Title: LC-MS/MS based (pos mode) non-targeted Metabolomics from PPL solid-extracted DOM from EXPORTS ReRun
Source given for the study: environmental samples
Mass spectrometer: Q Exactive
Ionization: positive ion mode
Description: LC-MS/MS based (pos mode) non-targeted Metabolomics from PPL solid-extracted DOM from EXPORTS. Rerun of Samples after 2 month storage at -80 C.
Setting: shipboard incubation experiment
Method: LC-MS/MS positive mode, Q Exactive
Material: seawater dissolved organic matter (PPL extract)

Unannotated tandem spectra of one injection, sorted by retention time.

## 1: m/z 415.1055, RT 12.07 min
73.953 4
80.948 22
82.945 6
90.977 5
213.127 4
218.041 11
218.067 15
303.322 7
357.147 100

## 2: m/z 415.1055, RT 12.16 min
73.048 3
74.097 4
80.948 25
82.945 8
90.977 5
91.058 4
218.056 20
303.318 6
357.096 5
357.147 100

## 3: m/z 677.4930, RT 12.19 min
74.097 100
85.072 7
142.160 6
356.400 5
357.147 12
528.742 7
572.200 6

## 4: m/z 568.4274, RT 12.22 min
74.097 100
90.977 6
180.821 7
263.964 5
303.330 7
476.885 5

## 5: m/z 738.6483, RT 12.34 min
74.097 13
301.983 4
457.375 56
502.112 5
601.695 5
738.647 100

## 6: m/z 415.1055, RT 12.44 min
80.948 21
82.945 5
127.052 3
184.803 3
218.055 18
218.081 5
303.335 3
357.097 5
357.147 100
398.170 4

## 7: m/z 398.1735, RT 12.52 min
57.022 4
110.078 4
183.910 4
217.218 25
217.245 14
303.338 7
357.147 100
370.961 4
398.173 6

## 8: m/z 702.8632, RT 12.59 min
90.977 68
99.982 6
129.988 10
158.964 47
203.794 7
226.952 100
362.925 7
447.065 8

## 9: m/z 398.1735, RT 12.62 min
50.078 3
106.950 4
185.908 4
213.938 4
303.325 7
357.147 100
398.171 6

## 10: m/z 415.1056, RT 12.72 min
80.948 26
82.945 10
90.977 3
217.066 26
303.327 6
344.974 3
357.147 100
357.185 2

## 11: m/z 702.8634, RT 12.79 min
90.977 63
127.911 5
129.988 11
158.964 55
226.951 100
303.329 12
316.951 4
494.853 5

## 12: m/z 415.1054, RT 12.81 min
80.948 25
82.946 9
90.977 5
158.909 3
217.070 28
303.318 6
303.355 4
357.147 100

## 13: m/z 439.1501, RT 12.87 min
80.948 8
115.112 5
217.223 44
303.307 7
303.343 11
371.163 100
412.186 6

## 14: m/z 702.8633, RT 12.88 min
90.977 63
97.908 4
129.988 7
148.124 5
158.964 58
226.951 100
294.938 5
371.164 7
539.902 4
633.744 5

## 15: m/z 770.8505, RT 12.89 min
90.977 55
129.986 6
149.971 5
158.964 55
185.070 5
217.059 13
217.084 50
226.951 100
303.329 13
362.922 7

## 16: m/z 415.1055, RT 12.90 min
80.948 24
82.945 7
90.977 6
91.058 4
217.057 14
217.083 17
303.315 7
303.351 4
357.147 100
398.172 4

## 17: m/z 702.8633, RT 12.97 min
90.977 86
129.987 6
158.964 60
210.851 5
226.951 100
266.269 5
303.330 6
362.927 6
371.163 9
474.337 5

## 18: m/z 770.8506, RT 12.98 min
74.097 5
90.977 62
129.988 7
158.964 54
226.951 100
303.317 5
353.821 6
362.927 8
371.164 7
378.809 6

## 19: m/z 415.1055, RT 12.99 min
80.948 34
82.945 14
90.977 7
160.882 4
303.324 7
357.147 100
398.176 5

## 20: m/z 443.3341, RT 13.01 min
52.965 3
68.935 3
80.948 5
89.916 3
217.061 12
217.087 15
261.131 5
303.330 7
385.179 7
443.335 100

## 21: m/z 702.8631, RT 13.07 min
80.948 4
90.977 82
129.987 5
154.118 4
158.964 56
226.951 100
371.164 7
652.095 5

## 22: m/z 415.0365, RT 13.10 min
73.047 54
80.948 4
82.945 3
91.058 100
114.074 10
326.966 5
344.976 91
357.147 23
367.991 6
415.036 13

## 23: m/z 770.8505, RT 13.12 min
90.977 63
129.987 8
158.964 61
226.928 8
226.951 100
362.925 11
371.163 11
383.075 5
397.973 6
433.872 6

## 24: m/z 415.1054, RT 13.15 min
51.080 4
73.047 17
80.948 25
82.945 15
90.977 6
91.058 19
117.081 4
344.976 26
357.146 100

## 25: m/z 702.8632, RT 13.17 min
90.001 4
90.977 75
129.987 5
158.964 69
226.951 100
226.977 5
303.315 4
303.349 7
362.925 8
371.163 6

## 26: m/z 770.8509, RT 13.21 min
90.977 56
129.988 6
158.964 60
210.185 17
221.936 9
221.958 7
226.951 100
227.211 8
362.925 7
371.161 11

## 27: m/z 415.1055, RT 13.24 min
73.029 5
80.948 24
80.953 5
82.946 21
82.950 4
90.977 6
91.057 7
215.926 5
344.976 9
357.147 100

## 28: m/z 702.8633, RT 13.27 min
89.060 5
90.977 68
129.987 6
158.964 60
226.951 100
362.926 5
371.161 9
391.739 3
426.834 3
521.005 3

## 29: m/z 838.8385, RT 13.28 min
68.941 5
90.977 57
95.027 6
129.988 9
158.964 59
226.951 100
282.192 5
294.938 6
362.926 21
633.075 5

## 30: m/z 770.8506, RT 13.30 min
90.977 71
158.964 61
210.185 19
224.090 6
226.928 7
226.951 100
251.940 5
294.940 5
362.927 8
371.162 12

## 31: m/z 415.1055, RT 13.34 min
80.949 26
82.946 11
90.977 13
91.058 5
129.146 5
169.132 5
217.074 55
303.341 10
357.147 100

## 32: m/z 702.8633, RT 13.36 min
90.977 72
129.988 5
158.964 56
226.951 100
320.712 3
362.926 3
371.161 6

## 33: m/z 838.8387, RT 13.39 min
87.954 4
90.977 45
129.987 6
158.964 43
226.951 100
248.890 5
263.099 5
362.926 17
439.148 5
737.371 5

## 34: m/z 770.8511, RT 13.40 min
90.977 63
158.964 62
226.951 100
283.262 5
294.940 5
303.324 8
362.925 8
371.162 9
397.295 5
399.211 5

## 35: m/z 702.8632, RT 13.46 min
90.977 80
158.964 62
218.221 14
218.247 7
226.951 100
303.344 4
343.378 3
362.925 4
371.162 7
535.964 3

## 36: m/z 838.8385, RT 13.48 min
90.977 47
158.964 52
226.951 100
362.926 21
371.161 10
430.913 7
684.160 5
696.504 5

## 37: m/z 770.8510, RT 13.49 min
90.977 59
129.987 4
158.964 50
218.024 29
226.928 6
226.951 100
303.323 5
362.926 9
371.160 9
519.322 4

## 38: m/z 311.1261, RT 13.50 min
55.018 2
87.049 2
142.939 100
184.888 2
311.127 54

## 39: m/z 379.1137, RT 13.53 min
65.953 4
80.920 5
106.951 5
142.939 63
218.057 33
303.310 6
311.127 100
352.152 6

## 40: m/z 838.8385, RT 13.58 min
88.118 4
90.977 47
158.964 50
226.927 9
226.951 100
294.939 9
362.926 16
371.164 8

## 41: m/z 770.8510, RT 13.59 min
90.977 66
129.987 5
158.964 61
217.072 39
226.928 7
226.951 100
294.937 5
303.333 8
362.924 10
371.160 7

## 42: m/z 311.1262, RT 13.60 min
142.939 100
147.002 3
303.331 4
311.126 50

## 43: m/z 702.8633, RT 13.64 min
87.093 3
90.977 75
129.987 4
156.174 4
158.964 61
226.951 100
226.977 5
343.047 3
362.925 6
371.162 6

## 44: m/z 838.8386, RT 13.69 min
84.007 4
90.977 40
158.964 47
226.952 100
256.032 5
294.938 7
362.926 16
371.162 5
430.913 5
783.958 6

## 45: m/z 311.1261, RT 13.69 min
93.861 3
142.939 100
184.887 4
186.115 3
311.126 51

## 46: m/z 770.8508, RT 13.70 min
90.977 60
129.988 4
158.964 50
217.070 32
226.951 100
226.977 4
303.322 5
362.926 14
371.163 6
430.908 4

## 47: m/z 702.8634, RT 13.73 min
90.977 73
158.964 57
217.005 20
217.031 7
226.951 100
226.977 4
294.938 3
303.331 5
371.161 7
459.288 3

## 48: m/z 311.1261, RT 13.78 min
66.061 5
105.990 5
142.938 100
217.071 30
217.097 19
263.000 5
303.332 12
311.126 48

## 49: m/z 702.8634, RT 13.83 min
90.977 70
129.988 3
156.175 5
158.964 59
209.212 2
226.951 100
265.961 3
303.332 7
362.926 4
371.163 4

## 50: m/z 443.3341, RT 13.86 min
61.945 3
106.038 4
218.215 10
218.243 12
303.320 4
361.428 3
443.335 100

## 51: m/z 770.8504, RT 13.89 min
90.977 62
129.987 4
144.084 3
158.964 58
170.011 3
226.951 100
294.940 3
303.326 8
362.925 9
371.160 5

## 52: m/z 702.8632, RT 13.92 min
90.977 64
129.987 5
156.175 7
158.964 54
216.997 6
217.024 13
226.951 100
226.977 4
303.331 5
362.925 4

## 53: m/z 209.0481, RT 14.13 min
57.070 25
111.066 68
117.960 64
125.082 79
135.970 39
155.974 29
167.093 23
209.047 100

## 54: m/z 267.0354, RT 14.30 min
51.941 26
67.936 63
73.047 97
91.058 100
155.975 29
203.881 61
219.876 56
229.002 36
252.983 31
261.886 62

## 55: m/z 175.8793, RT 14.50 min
57.070 11
82.053 6
92.900 6
131.000 31
134.853 100
149.010 15
151.938 10
152.864 8
152.939 19
175.879 10

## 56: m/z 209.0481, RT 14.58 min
91.057 16
117.960 19
125.082 21
155.975 24
185.929 14
192.982 13
194.996 17
203.938 47
207.033 24
209.047 100

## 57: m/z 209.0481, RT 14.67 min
57.070 14
65.064 12
67.935 13
117.960 46
155.975 30
192.981 15
203.881 32
203.939 34
207.034 29
209.047 100

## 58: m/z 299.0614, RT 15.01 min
73.047 38
119.960 16
163.171 16
218.008 52
218.034 49
258.018 16
268.999 25
285.029 100
299.062 97

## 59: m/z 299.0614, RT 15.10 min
66.037 14
66.065 17
73.048 19
82.965 14
91.058 26
218.852 16
224.784 18
268.997 28
285.029 86
299.062 100

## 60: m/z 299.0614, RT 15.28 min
65.914 16
224.784 20
243.049 18
268.996 42
285.028 100
299.060 89

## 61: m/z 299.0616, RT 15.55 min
91.058 22
140.831 18
187.150 17
200.050 19
219.875 63
268.996 20
281.054 18
282.991 19
285.029 92
299.062 100

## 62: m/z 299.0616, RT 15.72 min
91.057 13
219.874 48
268.998 15
283.029 15
285.028 85
299.062 100

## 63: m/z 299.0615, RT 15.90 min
50.034 14
132.127 16
219.886 66
268.748 16
268.996 33
285.028 100
293.210 17
299.063 97

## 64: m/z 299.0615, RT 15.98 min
73.048 24
74.991 22
91.058 34
227.037 21
268.995 28
274.318 23
285.028 94
299.062 100
